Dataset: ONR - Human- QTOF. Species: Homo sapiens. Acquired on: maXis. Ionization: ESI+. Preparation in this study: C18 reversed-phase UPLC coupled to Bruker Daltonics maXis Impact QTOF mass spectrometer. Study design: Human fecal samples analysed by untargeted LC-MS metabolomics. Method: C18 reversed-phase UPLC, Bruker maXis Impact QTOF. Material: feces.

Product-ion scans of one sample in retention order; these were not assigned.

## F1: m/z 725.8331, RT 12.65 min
mz         Abundance
725.8334   100
723.5782   6
706.1487   4
706.4868   3
706.8177   2
723.5026   2
722.6006   1
724.1512   1
723.4214   1
117.0913   1
721.9858   1
722.7351   1
722.4706   1
705.4910   1
707.1511   1
705.8123   1

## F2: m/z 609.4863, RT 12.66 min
mz         Abundance
327.2296   100
609.4874   23
328.2313   19
607.4312   3

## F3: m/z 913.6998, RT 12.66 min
mz         Abundance
913.7007   100
873.1168   8
872.6226   5
910.9551   2
873.6271   2
911.6291   2
911.2878   1

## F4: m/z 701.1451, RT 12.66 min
mz         Abundance
701.1447   100
419.2573   15
699.5672   12
117.0911   7
699.4818   5
115.0752   5
380.7589   5
525.3547   5
157.1055   5
389.2595   5

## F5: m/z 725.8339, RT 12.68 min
mz         Abundance
725.8332   100
723.5698   4
706.1458   2
706.8186   1
722.4858   1
724.1494   1
701.1332   1
722.2213   1
724.0403   1
117.0945   1
164.0110   1
723.4849   1
707.4859   1
700.8130   1
722.7310   1

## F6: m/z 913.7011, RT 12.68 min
mz         Abundance
913.6999   100
873.1115   2
872.6158   2
911.2809   1
910.9506   1
283.2648   1
911.6246   1
284.2689   1

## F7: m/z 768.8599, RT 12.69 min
mz         Abundance
768.8594   100
703.5317   20
704.5302   8
681.5499   6
726.1735   6
765.5109   5
765.6069   4
682.5516   4
765.1882   4
725.8322   4
745.1781   3
764.8589   3
766.5448   3
705.5472   3
745.5249   3
726.5068   2
740.5118   2

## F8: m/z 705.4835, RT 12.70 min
mz         Abundance
705.4807   100
703.5198   69
419.2574   19
686.4850   11
701.8183   10
686.1518   8
686.8078   8
702.4821   7
702.1401   7
420.2634   6
702.2087   5
115.0770   5
687.1368   4
329.2476   4
173.1533   3
689.2108   3
425.2848   3

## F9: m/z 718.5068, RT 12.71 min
mz         Abundance
715.8168   100
715.4822   73
716.1487   33
716.4917   32
117.0893   22
175.1329   16
716.8254   9
389.2527   9
715.1468   7
157.1034   7
291.2138   7
186.1226   6
115.0756   6
715.9973   6
223.0968   6
271.1208   5
715.3725   5
554.3680   5
603.4005   5
699.4803   5

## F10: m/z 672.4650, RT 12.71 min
mz         Abundance
672.4640   100
669.4678   4
669.3317   4
609.4899   4
587.5031   3
669.5414   2

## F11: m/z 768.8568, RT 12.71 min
mz         Abundance
768.8564   100
703.5233   19
725.8352   11
704.5415   9
725.5019   6
726.1683   5
745.1804   5
681.5483   5
107.9691   4
765.5203   4
705.5371   4
419.2512   3
749.8535   3
750.1955   3
766.5317   2
130.0889   2
682.5553   2
711.1401   2

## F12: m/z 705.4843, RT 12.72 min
mz         Abundance
705.4803   100
703.5201   68
419.2577   19
686.1447   19
686.8167   9
686.4771   8
703.2214   7
145.0859   5
702.5143   5
703.8138   5
701.8129   5
702.5582   5
702.4432   4
702.7913   4
666.1299   4
420.2671   4
620.4324   4
115.0758   4
634.5630   4

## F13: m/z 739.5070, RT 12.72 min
mz         Abundance
739.5091   100
737.5087   14
737.5867   14
736.4834   9
736.7329   8
283.2664   6
175.1355   6
686.4699   6
311.2967   5
715.4777   5
735.5029   5
703.5256   4
737.0302   4
737.2433   4
716.4888   4
699.4746   4
722.4882   4

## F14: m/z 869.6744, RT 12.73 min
mz         Abundance
869.6729   100
115.1117   3
593.2765   3
867.2538   2
173.1522   2
866.2575   2
867.5860   2
865.9293   1
533.2645   1
867.6429   1
594.2750   1
725.8295   1
867.5290   1
866.5997   1

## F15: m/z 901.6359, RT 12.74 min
mz         Abundance
901.6359   100
872.6135   7
873.1212   6
899.6224   2
873.6384   2
899.2964   2
899.2317   2
231.1987   1
185.1358   1

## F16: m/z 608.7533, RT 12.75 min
mz         Abundance
608.7534   100
327.2292   36
282.2815   8
605.4210   8
606.4332   4
123.0435   4
328.2354   4
329.2410   4
310.3133   3

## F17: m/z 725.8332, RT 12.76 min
mz         Abundance
725.8336   100
723.5779   2
117.0933   1

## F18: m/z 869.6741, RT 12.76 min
mz         Abundance
869.6740   100
593.2823   1

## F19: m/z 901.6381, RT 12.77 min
mz         Abundance
901.6360   100
872.6178   2
873.1151   2
899.6226   2
899.2884   1
899.6962   1
899.9351   1
173.1545   1
900.0916   1
289.2337   1

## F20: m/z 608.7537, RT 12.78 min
mz         Abundance
608.7550   100
327.2303   16
605.4264   5
606.4168   5
329.2408   4
310.3145   3
605.3878   3
606.9398   3
605.5235   3
328.2263   3
123.0409   2
606.5226   2

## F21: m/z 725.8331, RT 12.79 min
mz         Abundance
725.8329   100
723.5712   1
175.1350   1
117.0892   1
724.1594   1

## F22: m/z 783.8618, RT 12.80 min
mz         Abundance
783.8639   100
725.5007   7
726.1676   5
725.8239   5
781.6061   4
781.5477   3
726.5065   3
781.0286   3
781.5061   2
780.5241   2
764.1911   2
644.5281   2
780.4767   2
780.9799   2
764.5326   2
706.4948   2
726.8314   2

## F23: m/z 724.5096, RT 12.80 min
mz         Abundance
724.5054   100
720.8196   24
721.4945   20
721.5782   15
186.1257   10
685.4402   8
81.0318    8
117.0938   8
721.1646   8
721.9772   7
233.1767   7
706.4738   7
722.4903   7
722.2267   7
719.1999   7

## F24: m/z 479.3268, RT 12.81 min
mz         Abundance
479.3278   100
311.1386   22
124.9382   14
312.1388   6
142.9497   6
477.2350   4
476.3195   3
477.2685   3

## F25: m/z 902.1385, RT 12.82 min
mz         Abundance
902.1381   100
900.6291   6
173.1529   2
872.6140   1
899.9490   1

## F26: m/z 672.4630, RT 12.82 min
mz         Abundance
672.4630   100
669.4265   1
670.4576   1
670.3344   1
669.4788   1
670.9279   1
669.9813   1
613.5191   1

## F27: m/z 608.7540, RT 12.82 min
mz         Abundance
608.7536   100
327.2308   4
605.4316   2
606.4224   1
306.3236   1
605.3832   1
310.3117   1
282.2772   1

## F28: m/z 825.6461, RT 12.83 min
mz         Abundance
825.6462   100
822.5671   11
822.2327   11
822.9014   8
823.2382   4
822.0795   2
821.8974   2
823.5672   1
823.6730   1
821.5724   1

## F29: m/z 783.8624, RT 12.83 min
mz         Abundance
783.8624   100
781.6172   6
725.4921   5
780.5209   5
726.8358   4
725.8269   4
726.4948   4
764.5261   2
746.5118   2
781.5564   2
117.0536   2
782.1592   2
782.0222   1
781.4590   1

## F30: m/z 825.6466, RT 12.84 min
mz         Abundance
825.6457   100
822.5680   5
822.2322   4
822.9016   3
823.2359   2
821.8924   1
823.9059   1
823.5818   1

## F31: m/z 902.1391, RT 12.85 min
mz         Abundance
902.1386   100
900.6360   2
173.1537   1
214.1579   1

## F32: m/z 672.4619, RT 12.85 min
mz         Abundance
672.4620   100
670.4610   1
669.4774   1
175.1352   1
670.4124   1
283.2653   1
654.4784   1
670.7847   1

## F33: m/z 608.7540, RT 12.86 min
mz         Abundance
608.7543   100
605.4217   3
606.4385   2
327.2282   2
605.5110   1
325.2063   1
310.3101   1
603.2729   1
603.8547   1

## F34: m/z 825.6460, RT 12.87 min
mz         Abundance
825.6458   100
822.5679   3
822.2285   2
822.9030   2
823.2337   1
821.8921   1

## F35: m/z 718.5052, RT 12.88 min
mz         Abundance
715.8176   100
715.4833   94
716.1486   60
716.4838   40
175.1342   24
115.0756   23
233.1748   17
681.4807   17
186.1255   16
117.0909   15
215.1459   14
680.9811   14
409.2654   14
81.0310    13
715.9977   12
371.2466   11
672.4565   10
351.2255   10
717.0038   10
389.2529   10
313.2008   9
380.7435   9

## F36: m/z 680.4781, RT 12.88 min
mz         Abundance
680.4779   100
677.4675   5
678.4677   4
311.2997   3
173.1527   3
283.2655   3
661.7921   3
661.4484   2
678.5222   2
678.7123   2
678.9672   2
677.5880   2
678.2065   2
678.4223   1
81.0307    1
284.2639   1
437.2991   1
676.7977   1
479.3203   1
617.5346   1
117.0922   1
677.9469   1

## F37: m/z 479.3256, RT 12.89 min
mz         Abundance
479.3267   100
124.9389   18
311.1378   17
477.3313   5
293.1481   4
98.9852    4
477.2434   3
312.1354   3

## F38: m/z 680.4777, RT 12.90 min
mz         Abundance
680.4774   100
677.4722   4
173.1553   4
677.5646   4
661.7873   3
678.2006   3
283.2643   3
678.4512   2
311.2941   2
677.9509   2
661.4433   2
677.4128   2
676.8021   2
617.5071   2
115.1113   1
379.2540   1
678.9620   1
479.3282   1
662.1174   1
255.1641   1
466.3267   1
371.2498   1

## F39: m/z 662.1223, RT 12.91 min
mz         Abundance
662.1214   100
658.9685   70
659.4707   55
658.4666   24
659.9710   16
660.4758   8
523.4786   7
131.1086   4
280.2614   3

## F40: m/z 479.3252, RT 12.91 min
mz         Abundance
479.3259   100
311.1389   26
124.9366   18
476.4322   4
142.9473   4
295.1626   4
476.3328   4

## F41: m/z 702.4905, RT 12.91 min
mz         Abundance
702.4888   100
700.4607   7
700.8116   6
672.4627   6
699.5532   5
561.4944   5
672.1257   4
672.8051   4
673.4755   3
416.3177   3
700.5648   3
699.4573   3
341.2863   3
700.7167   3
311.2994   2
700.9204   2

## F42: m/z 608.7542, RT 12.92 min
mz         Abundance
608.7536   100
606.4261   1

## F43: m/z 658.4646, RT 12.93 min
mz         Abundance
658.4641   100
283.2641   2
655.9364   2
656.4393   2
656.1868   1
311.2928   1
656.1239   1
647.4451   1
656.9374   1
656.7025   1

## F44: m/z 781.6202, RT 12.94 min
mz         Abundance
781.6198   100
725.8284   2
725.4987   1
778.5303   1
726.1654   1

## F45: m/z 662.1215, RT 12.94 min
mz         Abundance
658.9668   100
662.1192   56
659.4711   52
658.4650   40
659.9709   15
660.4730   8
523.4716   4

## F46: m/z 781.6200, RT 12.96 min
mz         Abundance
781.6201   100

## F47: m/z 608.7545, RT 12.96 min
mz         Abundance
608.7537   100
605.4272   1

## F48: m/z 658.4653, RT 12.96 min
mz         Abundance
658.4648   100
656.4375   2
655.9340   2
311.2970   1
656.1928   1
157.1238   1
283.2670   1
284.2665   1
656.6913   1
601.5150   1
570.4684   1
123.0414   1
655.4482   1
656.7919   1
582.8840   1

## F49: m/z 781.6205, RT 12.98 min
mz         Abundance
781.6201   100

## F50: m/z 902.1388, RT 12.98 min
mz         Abundance
902.1385   100
173.1539   1

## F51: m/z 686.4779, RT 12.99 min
mz         Abundance
686.4777   100
164.0070   3
545.4561   3
661.7877   3
684.4705   3
661.4502   2
523.4748   2
173.1532   2
479.3315   2
684.9697   1
120.9660   1
643.4234   1
524.4730   1
683.4285   1
662.1226   1
683.4984   1
662.4542   1
684.7093   1
658.4631   1
618.5052   1
683.5785   1
81.0330    1

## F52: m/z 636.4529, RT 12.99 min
mz         Abundance
636.4520   100
569.4531   5
287.1976   3
570.4588   2
283.2636   2
634.4460   2
633.4242   2
609.0851   1
634.1699   1
479.3235   1
123.0439   1
251.2435   1

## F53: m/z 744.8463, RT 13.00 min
mz         Abundance
744.8451   100
725.8306   17
725.4975   16
726.1677   12
674.6059   5
726.5010   5
742.5101   3
675.6150   3
680.4751   2
720.8163   2
743.0244   2
724.8361   2
726.8365   2
720.5070   2
725.1614   2
741.1766   2
726.2321   1
636.4402   1
741.5330   1
720.1446   1
233.1753   1
460.2787   1

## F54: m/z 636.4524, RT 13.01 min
mz         Abundance
636.4526   100
569.4527   2
283.2648   2
634.4525   2
633.4303   1
311.2974   1
570.4489   1
633.9299   1
287.2015   1
634.1620   1

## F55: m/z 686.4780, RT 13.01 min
mz         Abundance
686.4771   100
164.0093   5
661.7857   4
523.4711   4
545.4578   3
661.4532   3
620.4329   2
617.5179   2
684.4753   2
173.1561   2
479.3240   2
662.4624   2
643.4219   2
120.9674   2
662.1292   2
683.4529   1
181.0817   1
546.4597   1
524.4771   1
684.2070   1
401.2036   1
618.5125   1

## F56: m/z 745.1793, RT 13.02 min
mz         Abundance
745.1788   100
725.8326   14
725.4977   13
726.1641   7
674.6057   4
726.4999   4
743.5079   2
742.5335   2
725.1621   2
720.4833   2
720.8214   2
636.9496   2
117.0906   2
726.8406   1
686.1435   1
724.8181   1
721.1535   1
460.2752   1
720.1511   1
675.6116   1
742.9966   1
636.4641   1

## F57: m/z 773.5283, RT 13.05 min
mz         Abundance
773.5308   100
283.2632   17
769.8649   16
769.5248   10
770.1962   8
770.5278   5
636.4549   5
708.4614   4
284.2675   4
771.5193   3
744.8487   3
726.1671   3
725.5007   3
745.5239   3
745.1831   2
725.8367   2
770.0024   2
311.2960   2
255.2333   2
704.6160   2
769.1906   2
637.4448   2

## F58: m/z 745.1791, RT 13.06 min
mz         Abundance
745.1788   100
725.4959   6
725.8286   6
743.5057   3
674.6119   2
726.1635   2
725.1609   2
724.8271   2
117.0925   1
726.4989   1
720.8170   1
636.4460   1
678.6064   1
620.4304   1
636.9623   1
720.1521   1
686.8124   1
721.1613   1
742.5154   1
726.8246   1
614.4338   1

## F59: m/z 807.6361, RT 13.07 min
mz         Abundance
807.6367   100
803.8837   8
804.2166   6
804.5470   4
804.4887   3
803.5405   2
788.2100   2
805.5001   2
788.5626   1
636.9505   1
804.6942   1
805.6310   1
787.8617   1
805.0496   1
726.5048   1
804.8642   1
778.0390   1
226.9527   1
139.0728   1
636.4439   1
526.2549   1
186.1220   1

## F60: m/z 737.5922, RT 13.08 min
mz         Abundance
737.5940   100
735.1653   7
735.5014   5
734.8301   4
735.8291   2
117.0911   1
636.4583   1
734.5156   1
175.1341   1
735.5890   1
686.4810   1
636.9606   1
